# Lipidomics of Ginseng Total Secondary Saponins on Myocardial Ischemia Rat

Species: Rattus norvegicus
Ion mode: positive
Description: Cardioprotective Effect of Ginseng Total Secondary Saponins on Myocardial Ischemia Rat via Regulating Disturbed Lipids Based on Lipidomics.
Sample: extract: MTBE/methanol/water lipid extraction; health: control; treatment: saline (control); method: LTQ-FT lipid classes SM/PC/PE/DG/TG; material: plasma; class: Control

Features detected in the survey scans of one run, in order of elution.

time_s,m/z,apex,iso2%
177,814.579,1.6e3,-
203,792.596,6.3e3,-
209,927.662,3.3e3,-
228,1063.485,1.4e3,-
233,680.517,1.3e3,-
252,702.498,3.1e3,-
256,680.515,2.3e3,-
269,814.578,6.1e3,-
297,483.343,4.1e3,-
341,927.663,2.1e3,-
341,588.410,1.8e3,-
341,566.428,1.6e3,-
342,792.596,5.0e3,-
342,431.277,4.3e3,-
352,703.500,1.3e3,-
357,450.322,3.5e3,-
384,577.135,4.4e3,-
388,816.586,1.2e3,-
394,703.500,2.4e3,-
408,595.165,1.7e3,-
414,410.327,3.0e3,-
416,566.428,2.0e3,-
419,490.291,1.7e3,-
420,927.662,2.7e3,-
420,793.599,2.6e3,-
424,519.328,2.7e3,-
428,588.410,3.3e3,-
429,786.203,3.5e3,-
435,816.584,2.9e3,-
437,927.662,4.5e3,-
439,566.428,2.3e3,-
455,568.325,4.5e3,-
457,520.364,6.0e3,-
458,544.361,5.1e3,-
468,792.596,6.6e3,-
472,496.302,6.1e3,-
473,496.393,4.5e3,-
473,496.436,3.7e3,-
473,496.286,3.6e3,-
474,496.264,5.3e3,-
474,496.403,4.7e3,-
502,522.372,5.5e3,-
502,522.329,4.9e3,-
505,522.386,2.9e3,-
509,441.189,5.3e3,-
509,480.308,4.1e3,-
512,809.623,3.8e3,-
512,510.342,3.7e3,-
514,927.661,5.0e3,-
519,530.358,3.5e3,-
523,511.359,5.0e3,-
523,588.410,5.0e3,-
524,524.356,2.9e3,-
526,566.427,3.5e3,-
529,809.622,4.3e3,-
534,525.346,3.4e3,-
535,525.361,5.9e3,-
535,524.332,5.3e3,-
535,524.413,4.7e3,-
535,524.279,3.1e3,-
536,524.461,3.5e3,-
537,524.299,4.7e3,-
537,524.449,4.5e3,-
560,681.518,2.7e3,-
562,425.215,5.4e3,-
569,809.622,5.0e3,-
570,508.376,5.5e3,-
571,717.467,6.8e3,-
582,681.518,2.7e3,-
585,696.537,5.2e3,-
596,696.538,5.1e3,-
602,815.337,6.1e3,-
603,441.132,5.1e3,-
604,425.215,5.3e3,-
611,832.636,6.1e3,-
613,594.160,4.5e3,-
619,809.622,5.9e3,-
619,403.233,5.9e3,-
621,696.538,6.1e3,-
626,566.418,6.8e3,-
627,594.160,5.7e3,-
629,566.428,6.6e3,-
631,809.622,5.5e3,-
636,590.454,3.7e3,-
637,722.414,6.6e3,-
637,589.413,4.6e3,-
638,619.481,6.7e3,-
642,594.161,2.0e3,-
645,1036.773,5.0e3,-
646,681.518,2.1e3,-
653,463.318,4.5e3,-
655,545.402,4.3e3,-
655,815.491,3.6e3,-
658,809.622,5.7e3,-
667,436.342,3.8e3,-
675,429.230,1.8e3,-
676,442.389,2.7e3,-
677,816.494,3.2e3,-
678,817.558,3.6e3,-
689,553.403,6.8e3,-
690,719.569,6.4e3,-
691,681.518,2.8e3,-
694,703.500,2.7e3,-
696,819.515,1.6e3,-
1040,897.773,6.0e3,-
1041,810.625,5.5e3,-
1041,870.753,4.8e3,-
1052,759.572,4.3e3,-
1079,897.773,4.4e3,-
1079,810.624,4.1e3,-
1080,923.791,6.5e3,-
1081,803.544,5.8e3,-
1083,475.326,5.8e3,-
1089,921.775,5.4e3,-
1094,1036.928,6.5e3,-
1099,717.467,5.3e3,-
1099,794.601,4.9e3,-
1100,803.543,5.5e3,-
1102,902.819,3.3e3,-
1104,878.853,6.6e3,-
1113,998.910,6.2e3,-
1119,703.500,5.6e3,-
1122,803.543,6.8e3,-
1123,901.806,4.6e3,-
1125,877.806,5.6e3,-
1126,403.233,4.5e3,-
1127,921.773,5.7e3,-
1131,897.774,6.2e3,-
1131,475.326,5.2e3,-
1133,923.790,6.3e3,-
1138,877.805,6.0e3,-
1139,948.812,2.6e3,-
1141,794.601,6.3e3,-
1142,759.573,6.1e3,-
1144,924.803,4.2e3,-
1148,921.774,6.4e3,-
1151,899.790,6.1e3,-
1156,901.805,6.0e3,-
1156,876.803,4.8e3,-
1159,1040.961,6.1e3,-
1163,848.770,5.5e3,-
1164,679.488,4.1e3,-
1169,897.776,4.8e3,-
1171,900.802,6.5e3,-
1173,922.789,5.6e3,-
1173,810.623,4.3e3,-
1176,429.240,5.1e3,-
1180,794.603,5.2e3,-
1184,920.901,6.3e3,-
1184,899.789,5.3e3,-
1186,475.325,4.6e3,-
1188,786.600,5.8e3,-
1194,900.803,5.7e3,-
1196,921.774,4.4e3,-
1201,429.240,6.4e3,-
1201,759.572,5.6e3,-
1202,876.804,5.3e3,-
1207,403.233,5.2e3,-
1211,454.293,4.4e3,-
1213,1018.964,6.3e3,-
1216,899.792,4.7e3,-
1220,454.293,3.5e3,-
1222,403.233,5.5e3,-
1222,810.625,5.3e3,-
1225,876.803,5.2e3,-
1226,475.325,5.7e3,-
1229,804.546,4.2e3,-
1230,429.240,4.0e3,-
1231,589.413,3.3e3,-
1232,1030.975,5.1e3,-
1232,897.774,3.9e3,-
1232,923.789,2.8e3,-
1234,794.603,6.2e3,-
1236,900.804,5.6e3,-
1241,454.293,4.5e3,-
1242,759.572,5.2e3,-
1243,475.326,4.7e3,-
1245,810.625,4.4e3,-
1247,923.790,3.5e3,-
1252,804.545,3.9e3,-
1255,794.603,5.8e3,-
1256,900.804,3.8e3,-
1262,589.413,4.4e3,-
1275,429.240,5.9e3,-
1279,922.786,5.6e3,-
1280,898.787,6.0e3,-
1289,703.499,3.2e3,-
1291,1032.991,5.7e3,-
1293,876.803,4.0e3,-
1294,810.625,5.2e3,-
1294,454.293,4.4e3,-
1294,589.412,3.8e3,-
1294,759.572,3.8e3,-
1298,703.499,5.2e3,-
1300,804.547,5.8e3,-
1311,834.602,3.6e3,-
1312,794.603,6.3e3,-
1317,679.489,3.4e3,-
1317,897.774,2.9e3,-
1321,1073.024,5.7e3,-
1321,426.218,4.1e3,-
1324,804.547,3.8e3,-
1325,815.491,3.5e3,-
1326,1099.037,4.2e3,-
1332,759.573,5.1e3,-
1337,897.773,3.5e3,-
1340,921.773,5.4e3,-
1343,905.681,4.7e3,-
1344,441.189,4.5e3,-
1345,454.293,3.3e3,-
1346,898.787,4.6e3,-
1348,804.547,3.9e3,-
1353,679.490,2.8e3,-
1354,589.413,4.4e3,-
1355,426.218,4.3e3,-
1356,403.233,3.8e3,-
1357,414.270,3.3e3,-
1364,622.577,4.6e3,-
1365,429.240,4.5e3,-
1365,806.569,4.3e3,-
1367,834.602,3.4e3,-
1370,921.774,4.7e3,-
1372,815.491,3.5e3,-
1374,922.787,4.7e3,-
1381,703.500,3.6e3,-
1382,806.569,3.6e3,-
1387,567.431,4.4e3,-
1387,426.218,4.0e3,-
1387,679.489,2.9e3,-
1389,589.413,3.8e3,-
1389,454.292,3.6e3,-
1394,898.786,5.1e3,-
1395,921.775,2.6e3,-
1403,815.492,4.2e3,-
1408,429.240,3.7e3,-
1408,810.626,5.5e3,-
1408,441.189,4.2e3,-
1408,403.233,3.9e3,-
1409,426.218,4.2e3,-
1419,441.189,4.9e3,-
1424,679.490,3.1e3,-
1432,454.293,4.7e3,-
1433,804.546,4.5e3,-
1433,921.774,4.1e3,-
